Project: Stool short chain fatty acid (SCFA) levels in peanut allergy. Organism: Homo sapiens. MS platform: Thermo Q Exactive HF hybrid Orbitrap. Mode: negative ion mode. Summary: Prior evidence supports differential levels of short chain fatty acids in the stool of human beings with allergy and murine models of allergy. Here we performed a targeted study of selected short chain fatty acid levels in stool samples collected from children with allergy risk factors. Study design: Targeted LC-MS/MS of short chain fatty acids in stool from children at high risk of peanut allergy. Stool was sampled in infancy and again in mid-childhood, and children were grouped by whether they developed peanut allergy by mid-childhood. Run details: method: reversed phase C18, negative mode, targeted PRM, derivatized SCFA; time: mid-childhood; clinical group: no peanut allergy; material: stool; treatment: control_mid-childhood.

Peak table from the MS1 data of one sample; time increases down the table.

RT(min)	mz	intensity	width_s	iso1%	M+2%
6.16	384.8621	8.6e3	14	-	-
6.16	282.9492	7.6e3	4	-	-
6.16	452.8714	6.4e3	10	-	-
6.16	369.8605	6.2e3	11	-	-
6.16	421.0096	2.2e4	2	-	-
6.16	263.1495	1.1e4	38	-	-
6.16	295.8813	7.8e3	14	-	-
6.17	213.0372	7.6e3	4	-	-
6.17	231.1231	7.6e3	7	-	-
6.17	209.0117	6.9e3	13	-	-
6.17	216.8885	6.5e3	5	-	-
6.17	424.9111	6.4e3	8	-	-
6.17	168.9475	8.0e3	2	-	-
6.17	163.9402	7.5e3	8	-	-
6.17	356.9404	7.2e3	10	-	-
6.17	321.9420	6.4e3	5	-	-
6.18	241.1017	1.0e4	2	-	-
6.18	406.0910	1.0e4	3	-	-
6.18	219.9493	6.6e3	3	-	-
6.18	373.1321	6.4e3	2	-	-
6.18	344.1095	7.3e3	2	-	-
6.18	173.0445	6.9e3	6	-	-
6.18	229.0711	6.7e3	10	-	-
6.18	222.9187	6.3e3	2	-	-
6.18	195.0595	6.2e3	2	-	-
6.18	181.9308	7.0e3	10	-	-
6.19	164.8350	6.4e3	1	-	-
6.19	184.8887	6.4e3	3	-	-
6.19	220.8704	6.3e3	2	-	-
6.19	187.8726	1.6e4	62	-	-
6.19	245.1024	1.5e4	84	-	-
6.19	314.8733	8.6e3	13	-	-
6.19	219.8447	7.4e3	2	-	-
6.19	318.9516	7.3e3	2	-	-
6.19	323.9000	7.1e3	8	-	-
6.19	462.8786	7.0e3	17	-	-
6.19	306.8771	6.2e3	3	-	-
6.20	170.8321	1.2e4	40	-	-
6.20	235.8606	7.8e3	3	-	-
6.20	172.8292	7.1e3	8	-	-
6.20	279.9542	8.4e3	32	-	-
6.20	242.8741	7.8e3	10	-	-
6.20	155.8729	6.9e3	9	-	-
6.20	196.8938	6.5e3	2	-	-
6.21	195.8100	7.0e3	3	-	-
6.21	187.8878	6.3e3	1	-	-
6.22	212.8861	7.9e3	43	-	-
6.22	201.1123	6.7e3	5	-	-
6.22	197.8070	9.0e3	16	-	-
6.22	235.9899	8.6e3	29	-	-
6.22	238.8704	6.8e3	33	-	-
6.23	174.9962	1.9e4	13	-	-
6.23	181.0153	1.2e4	11	-	-
6.23	470.8856	6.7e3	9	-	-
6.23	215.0666	7.7e3	8	-	-
6.23	259.8158	6.6e3	11	-	-
6.23	282.9493	6.4e3	2	-	-
6.24	325.0550	1.4e4	3	-	-
6.24	355.9559	2.3e4	3	-	-
6.24	266.9941	9.0e3	52	-	-
6.24	258.0649	8.4e3	2	-	-
6.24	247.8896	8.2e3	33	-	-
6.24	301.1289	6.2e3	3	-	-
6.24	183.9135	8.5e3	20	-	-
6.24	308.9115	7.5e3	3	-	-
6.24	222.9187	6.4e3	5	-	-
6.24	196.9210	6.2e3	2	-	-
6.25	326.8791	7.9e3	14	-	-
6.25	150.8854	7.4e3	7	-	-
6.25	387.8759	7.1e3	5	-	-
6.25	322.8926	7.1e3	6	-	-
6.26	219.8447	8.0e3	6	-	-
6.26	426.8478	6.8e3	12	-	-
6.26	180.9289	1.0e4	9	-	-
6.26	172.8668	7.2e3	10	-	-
6.26	369.8604	6.4e3	1	-	-
6.27	323.9000	7.6e3	4	-	-
6.27	162.9070	7.1e3	3	-	-
6.27	251.9014	6.6e3	3	-	-
6.27	321.9421	6.3e3	3	-	-
6.27	199.0016	7.7e3	20	-	-
6.28	174.9141	1.8e4	4	-	-
6.28	385.9384	7.4e3	40	-	-
6.28	187.8877	7.3e3	5	-	-
6.28	173.0445	6.8e3	4	-	-
6.28	319.8887	9.1e3	54	-	-
6.28	241.1076	8.2e3	59	-	-
6.28	430.9277	7.9e3	14	-	-
6.28	191.9305	6.7e3	4	-	-
6.28	345.8638	6.7e3	12	-	-
6.28	294.1284	2.0e4	3	-	-
6.28	235.8611	8.4e3	40	-	-
6.28	168.9478	8.0e3	7	-	-
6.28	201.1123	7.1e3	12	-	-
6.30	239.1223	8.1e3	26	-	-
6.30	291.1094	6.8e3	3	-	-
6.30	369.8603	6.7e3	8	-	-
6.30	352.9116	6.6e3	3	-	-
6.30	350.9232	6.2e3	3	-	-
6.30	152.8824	7.0e3	4	-	-
6.30	366.9300	6.4e3	3	-	-
6.30	287.1132	6.3e3	4	-	-
6.31	320.1174	2.1e4	3	-	-
6.31	350.0737	1.4e4	3	-	-
6.31	175.0601	7.3e3	4	-	-
6.31	322.1145	6.5e3	3	-	-
6.31	195.8100	6.3e3	6	-	-
6.31	274.9598	8.3e3	19	-	-
6.31	307.9221	7.3e3	4	-	-
6.31	229.0711	6.3e3	3	-	-
6.31	261.0352	6.2e3	6	-	-
6.32	444.8906	6.9e3	11	-	-
6.32	432.8646	6.4e3	7	-	-
6.32	344.1094	6.3e3	2	-	-
6.32	362.1829	1.1e4	2	-	-
6.32	172.8291	7.5e3	3	-	-
6.32	291.8741	7.5e3	12	-	-
6.33	362.8736	1.5e4	106	-	-
6.33	242.8743	8.9e3	6	-	-
6.33	197.9222	8.0e3	14	-	-
6.33	154.0133	7.9e3	2	-	-
6.33	352.8727	7.5e3	8	-	-
6.33	259.1182	6.9e3	3	-	-
6.33	368.9187	6.8e3	4	-	-
6.33	220.9232	6.8e3	27	-	-
6.34	279.1094	2.7e4	3	-	-
6.34	152.9242	6.3e3	4	-	-
6.34	269.0849	9.9e3	27	-	-
6.34	342.1049	9.9e3	3	-	-
6.34	217.0710	7.6e3	4	-	-
6.34	160.9142	1.7e4	12	-	-
6.34	240.9241	8.5e3	24	-	-
6.34	233.9175	7.6e3	14	-	-
6.34	231.8626	7.1e3	7	-	-
6.34	383.8509	6.9e3	5	-	-
6.34	306.8582	6.5e3	7	-	-
6.34	244.9390	6.2e3	11	-	-
6.34	373.1321	6.1e3	7	-	-
6.35	265.9101	7.8e3	27	-	-
6.35	297.0797	7.8e3	3	-	-
6.36	263.8889	9.7e3	63	-	-
6.36	313.8800	8.2e3	8	-	-
6.36	371.1529	6.2e3	2	-	-
6.37	169.8325	1.0e4	62	-	-
6.37	301.1288	6.1e3	3	-	-
6.37	343.8931	8.4e3	35	-	-
6.37	245.8925	7.0e3	11	-	-
6.37	464.8684	6.7e3	10	-	-
6.37	152.9242	6.6e3	1	-	-
6.37	159.9640	6.6e3	2	-	-
6.37	287.9053	6.6e3	5	-	-
6.37	317.9214	6.3e3	6	-	-
6.37	495.8456	6.3e3	3	-	-
6.37	355.8550	6.3e3	8	-	-
6.37	352.8728	6.2e3	9	-	-
6.38	180.9291	1.1e4	5	-	-
6.38	266.0779	9.1e3	2	-	-
6.38	272.8894	8.8e3	18	-	-
6.38	175.0600	8.1e3	12	-	-
6.38	159.1014	8.0e3	38	-	-
6.38	226.8994	6.2e3	6	-	-
6.39	210.9828	8.7e3	22	-	-
6.39	174.0842	7.4e3	21	-	-
6.39	352.9117	7.3e3	8	-	-
6.39	345.8637	8.2e3	3	-	-
6.39	388.8735	6.7e3	6	-	-
6.39	222.9187	6.2e3	8	-	-
6.40	172.8293	7.1e3	3	-	-
6.40	312.8752	7.0e3	11	-	-
6.40	186.9112	6.3e3	4	-	-
6.40	231.8626	6.3e3	6	-	-
6.40	341.9051	6.3e3	4	-	-
6.40	187.8878	6.1e3	3	-	-
6.40	390.8740	8.7e3	50	-	-
6.42	174.9139	1.9e4	5	-	-
6.42	358.8605	1.5e4	68	-	-
6.42	267.9233	7.2e3	3	-	-
6.42	187.9408	7.1e3	11	-	-
6.42	152.8825	6.8e3	5	-	-
6.42	261.0352	6.7e3	2	-	-
6.42	306.8770	6.5e3	4	-	-
6.42	213.0372	6.2e3	17	-	-
6.42	462.8785	7.0e3	30	-	-
6.43	186.1125	7.1e3	16	-	-
6.43	242.8746	7.6e3	4	-	-
6.43	157.0858	7.4e3	10	-	-
6.43	215.0666	6.4e3	11	-	-
6.44	165.8932	1.1e4	58	-	-
6.44	209.0116	7.4e3	16	-	-
6.44	167.8355	1.2e4	60	-	-
6.44	231.1231	1.0e4	22	-	-
6.45	174.9956	1.8e4	4	-	-
6.45	163.0389	6.5e3	8	-	-
6.45	292.0572	8.0e3	2	-	-
6.46	219.8447	6.7e3	11	-	-
6.46	323.9000	6.4e3	13	-	-
6.47	307.0618	8.2e3	16	-	-
6.47	226.9000	6.6e3	6	-	-
6.47	200.0095	6.5e3	3	-	-
6.48	360.9529	1.4e4	4	-	-
6.48	220.0720	1.1e4	3	-	-
6.48	300.0389	6.8e3	2	-	-
6.48	269.0486	6.4e3	7	-	-
6.48	197.8070	6.3e3	5	-	-
6.48	470.8854	6.2e3	3	-	-
6.48	332.0496	1.1e4	4	-	-
6.48	295.8813	8.3e3	16	-	-
6.49	362.9506	8.3e3	4	-	-
6.49	168.9476	7.9e3	4	-	-
6.49	326.8791	6.8e3	9	-	-
6.49	234.1574	6.7e3	9	-	-
6.49	357.1374	7.0e3	7	-	-
6.49	163.9402	6.9e3	8	-	-
6.49	324.9421	6.9e3	15	-	-
6.49	204.8919	6.4e3	11	-	-
6.49	174.9967	1.6e4	2	-	-
6.49	160.9142	1.6e4	5	-	-
6.49	172.0685	1.1e4	35	-	-
6.49	371.1529	7.8e3	16	-	-
6.49	384.8745	7.1e3	14	-	-
6.49	172.8292	6.4e3	9	-	-
6.50	303.1095	2.0e4	2	-	-
6.50	180.9293	1.2e4	6	-	-
6.50	155.8729	8.1e3	13	-	-
6.50	208.9161	6.1e3	5	-	-
6.51	220.8704	6.3e3	2	-	-
6.51	355.8547	7.5e3	2	-	-
6.51	192.9701	6.8e3	5	-	-
6.51	239.1223	6.6e3	5	-	-
6.52	252.0984	1.8e4	3	-	-
6.52	259.0132	8.2e3	18	-	-
6.52	251.9014	6.2e3	4	-	-
6.52	322.8925	7.3e3	4	-	-
6.52	154.0133	7.3e3	3	-	-
6.52	267.9233	6.5e3	8	-	-
6.52	166.0134	6.5e3	2	-	-
6.53	174.9141	1.7e4	6	-	-
6.53	206.0563	8.5e3	3	-	-
6.53	299.0953	8.3e3	23	-	-
6.53	172.8668	7.2e3	15	-	-
6.53	269.0485	6.4e3	3	-	-
6.53	384.8931	7.4e3	11	-	-
6.53	238.8704	7.1e3	13	-	-
6.53	301.1288	6.9e3	13	-	-
6.53	287.9053	6.8e3	7	-	-
6.53	298.1040	1.4e4	3	-	-
6.53	168.9475	8.2e3	5	-	-
6.53	334.0808	6.2e3	2	-	-
6.54	350.9232	9.1e3	14	-	-
6.54	250.9150	6.8e3	3	-	-
6.54	433.8361	6.4e3	4	-	-
6.55	336.0405	6.6e3	2	-	-
6.55	368.9187	6.5e3	4	-	-
6.55	156.0654	6.2e3	2	-	-
6.55	277.0938	1.8e4	3	-	-
6.55	384.8621	6.9e3	5	-	-
6.55	199.0015	6.7e3	9	-	-
6.55	282.9494	6.4e3	3	-	-
6.55	231.8626	6.2e3	1	-	-
6.56	174.9962	1.8e4	13	-	-
6.56	193.0497	9.7e3	32	-	-
6.56	235.9901	8.1e3	17	-	-
6.56	279.9542	7.6e3	29	-	-
6.56	269.9057	6.8e3	3	-	-
6.56	268.9203	6.3e3	5	-	-
6.56	181.0154	1.1e4	12	-	-
6.56	190.8874	8.9e3	27	-	-
6.56	352.8728	8.0e3	6	-	-
6.56	185.9150	7.5e3	6	-	-
6.56	215.0666	6.6e3	11	-	-
6.57	273.1340	8.0e3	37	-	-
6.57	180.9288	1.2e4	25	-	-
6.57	209.0117	7.1e3	4	-	-
6.57	387.8758	6.9e3	14	-	-
6.57	152.9242	6.2e3	9	-	-
6.57	426.8477	6.2e3	3	-	-
6.57	352.9116	6.1e3	6	-	-
6.57	409.1361	9.8e3	2	-	-
6.57	287.9053	6.2e3	5	-	-
6.58	313.8800	7.3e3	11	-	-
6.58	398.8860	6.3e3	3	-	-
6.59	369.9051	8.5e3	23	-	-
6.59	222.9188	8.1e3	3	-	-
6.59	244.9390	7.1e3	16	-	-
6.59	215.0090	2.0e4	2	-	-
6.59	306.0704	1.0e4	2	-	-
6.59	274.0597	7.1e3	2	-	-
6.59	239.1223	7.0e3	13	-	-
6.59	151.0388	6.9e3	15	-	-
6.60	301.0786	2.5e4	2	-	-
6.60	171.1016	6.8e3	1	-	-
6.61	249.0309	7.8e3	5	-	-
6.61	219.8447	6.7e3	6	-	-
6.61	325.1287	6.7e3	5	-	-
6.61	337.1150	1.1e4	2	-	-
6.61	345.8637	6.7e3	17	-	-
6.62	203.0553	6.6e3	4	-	-
6.62	163.0389	6.8e3	5	-	-
6.62	166.0134	6.2e3	3	-	-
6.62	350.9232	8.6e3	9	-	-
6.62	198.9218	7.6e3	10	-	-
6.62	316.1045	7.0e3	2	-	-
6.62	280.0934	6.7e3	2	-	-
6.62	154.0133	6.5e3	5	-	-
6.63	196.9209	7.0e3	6	-	-
6.63	452.8714	6.7e3	5	-	-
6.63	277.0665	1.5e4	21	-	-
6.63	299.1138	1.5e4	4	-	-
6.63	251.9014	8.2e3	3	-	-
6.63	444.8905	7.8e3	2	-	-
6.63	239.0919	7.4e3	3	-	-
6.63	176.8995	6.8e3	10	-	-
6.64	211.0455	1.5e4	3	-	-
6.65	309.9628	1.5e4	3	-	-
6.65	299.9340	1.1e4	2	-	-
6.65	255.0101	8.6e3	2	-	-
6.65	197.8070	6.2e3	4	-	-
6.66	174.9139	1.7e4	9	-	-
6.66	329.1098	9.6e3	4	-	-
6.66	252.0984	8.6e3	4	-	-
6.66	156.0654	7.1e3	15	-	-
6.66	424.9110	7.4e3	8	-	-
6.66	302.0910	6.3e3	2	-	-
6.66	326.8790	6.3e3	4	-	-
6.66	160.9142	1.5e4	5	-	-
6.66	218.9573	7.8e3	4	-	-
6.66	209.9182	7.2e3	16	-	-
6.67	323.8999	6.3e3	5	-	-
6.67	324.9421	7.9e3	13	-	-
6.67	423.8424	6.4e3	8	-	-
6.67	231.8626	6.2e3	6	-	-
6.68	181.9309	8.6e3	7	-	-
6.68	287.9053	7.8e3	5	-	-
6.68	199.0015	6.9e3	4	-	-
6.68	168.9475	8.0e3	17	-	-
6.69	189.8697	9.6e3	11	-	-
6.69	430.9277	7.8e3	21	-	-
6.69	173.0444	6.6e3	4	-	-
6.69	282.9493	6.5e3	8	-	-
6.69	280.0570	6.7e3	2	-	-
6.70	218.8733	6.4e3	2	-	-
6.70	259.9089	7.2e3	5	-	-
6.70	239.0920	7.0e3	3	-	-
6.70	259.0132	7.4e3	15	-	-
6.70	166.0134	6.3e3	5	-	-
6.70	373.1322	6.1e3	7	-	-
6.71	199.0966	2.2e4	55	-	-
6.71	463.8953	1.2e4	120	-	-
6.71	249.0315	1.1e4	5	-	-
6.71	426.8478	7.7e3	9	-	-
6.71	444.8906	6.3e3	8	-	-
6.71	268.0935	1.6e4	2	-	-
6.71	331.0891	1.2e4	3	-	-
6.71	155.1429	7.9e3	45	-	-
6.71	273.0977	7.3e3	5	-	-
6.71	172.8292	6.3e3	3	-	-
6.72	314.0989	1.6e4	2	-	-
6.72	304.0702	1.2e4	2	-	-
6.72	238.0463	8.5e3	3	-	-
6.72	371.1530	6.4e3	7	-	-
6.72	387.8758	6.2e3	3	-	-
6.72	274.9599	7.6e3	10	-	-
6.72	385.9385	7.4e3	2	-	-
6.72	239.9344	7.3e3	31	-	-
6.72	159.9641	7.1e3	21	-	-
6.73	209.0116	6.5e3	8	-	-
6.74	160.9142	1.8e4	8	-	-
6.74	452.8713	7.7e3	3	-	-
6.75	295.8812	7.9e3	11	-	-
6.75	313.8800	7.1e3	7	-	-
6.75	173.0445	6.4e3	6	-	-
6.75	388.8736	7.2e3	5	-	-
6.76	200.9396	6.6e3	3	-	-
6.76	345.1238	2.0e4	5	-	-
6.76	154.0133	1.6e4	3	-	-
6.76	387.1480	9.4e3	22	-	-
6.76	319.1042	7.9e3	2	-	-
6.76	200.9972	6.3e3	9	-	-
6.76	287.1133	6.2e3	1	-	-
6.77	267.9233	6.9e3	2	-	-
6.77	384.8932	6.9e3	6	-	-
6.77	318.1048	9.3e3	5	-	-
6.77	227.0530	8.9e3	10	-	-
6.77	283.1316	8.1e3	5	-	-
6.77	213.0373	6.2e3	2	-	-
6.78	181.9309	6.6e3	9	-	-
6.78	426.8477	7.4e3	2	-	-
6.78	214.1440	7.0e3	3	-	-
6.79	487.1691	1.6e4	3	-	-
6.79	272.8894	8.0e3	11	-	-
6.79	201.1123	7.1e3	19	-	-
6.79	301.1288	7.1e3	2	-	-
6.79	269.0849	6.9e3	3	-	-
6.79	273.0976	6.7e3	4	-	-
6.79	241.0686	1.2e4	37	-	-
6.79	360.1389	9.0e3	1	-	-
6.79	314.8733	8.5e3	24	-	-
6.79	249.0316	7.3e3	1	-	-
6.80	220.9232	6.8e3	3	-	-
6.80	213.8724	6.5e3	3	-	-
